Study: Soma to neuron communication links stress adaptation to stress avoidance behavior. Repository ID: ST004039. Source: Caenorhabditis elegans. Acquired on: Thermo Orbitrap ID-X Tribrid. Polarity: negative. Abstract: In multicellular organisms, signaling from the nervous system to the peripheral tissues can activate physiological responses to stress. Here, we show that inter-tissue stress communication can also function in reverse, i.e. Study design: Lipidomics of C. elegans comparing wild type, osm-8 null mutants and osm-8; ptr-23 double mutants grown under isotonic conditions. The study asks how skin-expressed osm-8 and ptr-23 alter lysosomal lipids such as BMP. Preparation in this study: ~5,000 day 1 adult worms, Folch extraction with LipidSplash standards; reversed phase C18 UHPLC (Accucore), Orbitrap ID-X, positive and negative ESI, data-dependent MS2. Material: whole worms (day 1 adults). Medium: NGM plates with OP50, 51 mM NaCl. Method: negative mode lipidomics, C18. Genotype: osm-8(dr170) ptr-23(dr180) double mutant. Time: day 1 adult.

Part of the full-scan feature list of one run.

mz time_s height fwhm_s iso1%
431.265 239 4.2e4 24 -
431.316 240 2.6e5 6 -
384.312 240 2.2e5 8 -
463.327 240 2.0e5 8 -
313.078 240 1.7e5 8 -
630.377 240 9.1e4 14 -
469.317 240 7.7e4 20 -
886.544 240 7.3e4 17 -
814.486 240 7.0e4 43 -
913.563 240 6.2e4 46 -
427.234 240 5.8e4 67 -
299.026 240 5.0e4 11 -
473.202 240 4.7e4 55 -
301.093 240 4.6e4 15 -
461.312 242 3.5e5 9 32
450.299 242 2.2e5 6 -
506.325 242 1.7e5 8 -
335.220 242 1.7e5 6 -
440.310 242 1.3e5 11 -
608.393 242 1.3e5 6 41
720.446 242 8.6e4 8 -
890.540 242 8.6e4 18 -
561.095 242 7.7e4 11 -
916.555 242 7.2e4 46 -
535.436 242 5.8e4 38 -
447.260 242 5.3e4 37 -
535.312 242 5.1e4 23 -
928.555 243 1.7e5 46 62
359.153 243 1.7e5 11 -
509.421 243 1.5e5 65 -
395.353 243 1.4e5 62 -
842.481 243 6.6e4 58 -
341.124 243 5.2e4 18 -
577.286 243 4.9e4 35 -
884.528 243 4.5e4 14 -
305.240 245 3.4e5 15 -
435.151 245 3.1e5 9 -
910.544 245 1.4e5 35 53
455.316 245 1.2e5 6 -
303.222 245 1.1e5 11 -
784.476 245 1.0e5 17 -
541.374 245 1.0e5 6 -
259.243 245 9.6e4 6 -
291.091 245 8.8e4 9 -
772.476 245 8.6e4 12 -
666.399 245 8.2e4 9 -
952.553 245 7.8e4 46 -
383.244 245 7.6e4 67 -
786.492 245 5.9e4 50 -
643.156 245 5.6e4 15 -
583.189 245 4.7e4 8 -
485.348 245 4.6e4 12 -
299.202 245 4.6e4 17 -
467.239 245 4.3e4 11 -
874.544 245 4.3e4 15 -
452.314 246 1.6e5 9 -
429.322 246 1.6e5 8 -
872.528 246 1.1e5 18 -
888.523 246 8.4e4 29 -
660.388 246 8.0e4 23 -
623.489 246 5.1e4 33 -
457.317 246 5.0e4 33 -
782.460 246 4.6e4 14 -
313.275 248 1.3e5 11 -
758.460 248 1.1e5 15 -
390.312 248 6.0e4 59 -
457.296 248 5.9e4 12 -
569.369 248 5.4e4 8 -
495.442 248 4.7e4 27 -
565.287 248 4.4e4 20 -
462.242 248 4.0e4 21 -
425.363 249 1.2e5 67 -
426.232 249 1.0e5 14 -
559.350 249 6.2e4 11 -
579.303 249 4.0e4 12 -
569.137 251 1.9e5 15 38
826.487 251 1.1e5 40 45
587.148 251 5.5e4 20 -
505.229 251 5.0e4 43 -
916.532 252 3.4e5 9 58
323.220 252 1.0e5 6 -
844.496 252 6.8e4 56 -
455.228 252 5.9e4 62 -
545.369 252 5.8e4 17 -
555.463 252 4.9e4 26 -
575.307 252 4.0e4 35 -
904.555 254 7.3e4 40 -
389.327 254 6.3e4 6 -
808.476 254 5.2e4 27 -
346.159 254 4.9e4 21 -
525.452 254 4.2e4 18 -
609.510 255 8.4e4 8 -
479.410 255 7.6e4 38 -
443.239 255 7.3e4 6 -
618.377 255 5.2e4 12 -
441.249 255 5.0e4 18 -
501.343 255 4.3e4 11 -
918.570 255 4.2e4 11 -
465.198 257 3.3e5 8 -
293.070 257 2.7e5 6 -
398.233 257 2.7e5 9 -
399.238 257 1.2e5 12 -
355.321 257 1.1e5 46 -
604.362 257 9.2e4 11 -
447.187 257 7.7e4 30 -
893.537 257 7.2e4 24 -
255.242 257 6.8e4 24 -
760.476 257 5.5e4 12 -
360.174 257 4.7e4 24 -
816.503 257 4.3e4 24 -
854.518 258 7.9e4 15 -
630.378 258 5.8e4 11 -
327.108 258 4.7e4 17 -
888.560 260 8.4e4 18 -
798.492 260 6.6e4 62 -
620.357 260 6.6e4 9 -
515.286 260 6.0e4 41 -
255.241 260 6.0e4 43 -
706.429 260 5.4e4 8 -
886.544 260 5.3e4 23 -
347.207 260 5.0e4 49 -
545.260 260 4.7e4 29 -
892.533 261 1.2e5 20 -
606.377 261 1.2e5 6 -
618.569 261 1.0e5 6 -
409.368 261 8.1e4 46 -
531.354 261 5.4e4 8 -
383.353 261 4.4e4 21 -
299.006 261 4.0e4 12 -
421.344 263 2.3e5 8 -
898.544 263 5.6e4 44 -
474.286 263 5.1e4 20 -
255.226 263 5.0e4 14 -
403.270 263 4.9e4 47 -
359.153 264 2.5e5 8 -
494.325 266 2.6e5 6 29
584.220 266 1.2e5 8 -
542.291 266 9.0e4 12 -
667.282 266 8.2e4 8 -
796.476 266 8.0e4 33 41
563.235 266 7.7e4 8 -
427.285 266 7.7e4 6 -
635.217 266 7.5e4 6 -
521.225 266 6.8e4 8 -
932.586 266 6.6e4 14 -
896.528 266 5.4e4 8 -
513.343 266 4.5e4 24 -
491.213 266 4.1e4 14 -
589.323 266 4.1e4 23 -
459.242 267 1.1e5 6 -
880.533 267 7.8e4 23 -
301.093 267 5.2e4 15 -
546.317 269 1.6e5 6 -
432.333 269 1.0e5 6 -
942.570 269 7.4e4 43 58
431.265 269 6.7e4 21 -
824.507 269 5.9e4 6 -
483.332 269 5.6e4 27 -
507.244 269 5.5e4 49 -
376.206 269 5.0e4 11 -
441.213 269 4.9e4 29 -
519.317 269 4.7e4 20 -
497.348 269 3.9e4 18 -
894.549 271 2.9e5 29 56
493.247 271 2.4e5 6 -
644.393 271 1.6e5 6 -
433.226 271 1.2e5 6 -
919.552 271 1.1e5 21 -
523.436 271 6.5e4 61 -
549.292 271 6.0e4 30 -
367.228 272 2.6e5 8 17
465.198 272 1.2e5 9 -
828.502 272 8.8e4 44 51
924.560 272 5.7e4 11 -
812.507 272 5.7e4 30 -
501.234 272 5.5e4 41 -
443.301 272 3.9e4 11 -
548.333 274 1.5e5 6 -
293.070 274 1.3e5 8 -
497.421 274 1.2e5 49 41
860.564 274 9.0e4 27 51
842.518 274 8.3e4 21 -
551.307 274 5.9e4 18 -
288.998 274 5.8e4 64 -
457.280 274 5.5e4 49 -
914.574 274 5.2e4 38 -
453.234 274 5.1e4 40 -
448.227 274 4.4e4 12 -
494.325 275 3.0e5 6 -
918.548 275 1.7e5 23 -
267.241 275 1.3e5 8 -
868.534 275 7.6e4 12 -
367.285 275 5.8e4 18 -
258.106 275 5.4e4 44 -
327.290 275 4.7e4 9 -
531.244 275 4.5e4 26 -
314.010 275 4.0e4 24 -
876.560 277 1.8e5 9 36
912.560 277 1.3e5 15 -
431.239 277 1.2e5 11 -
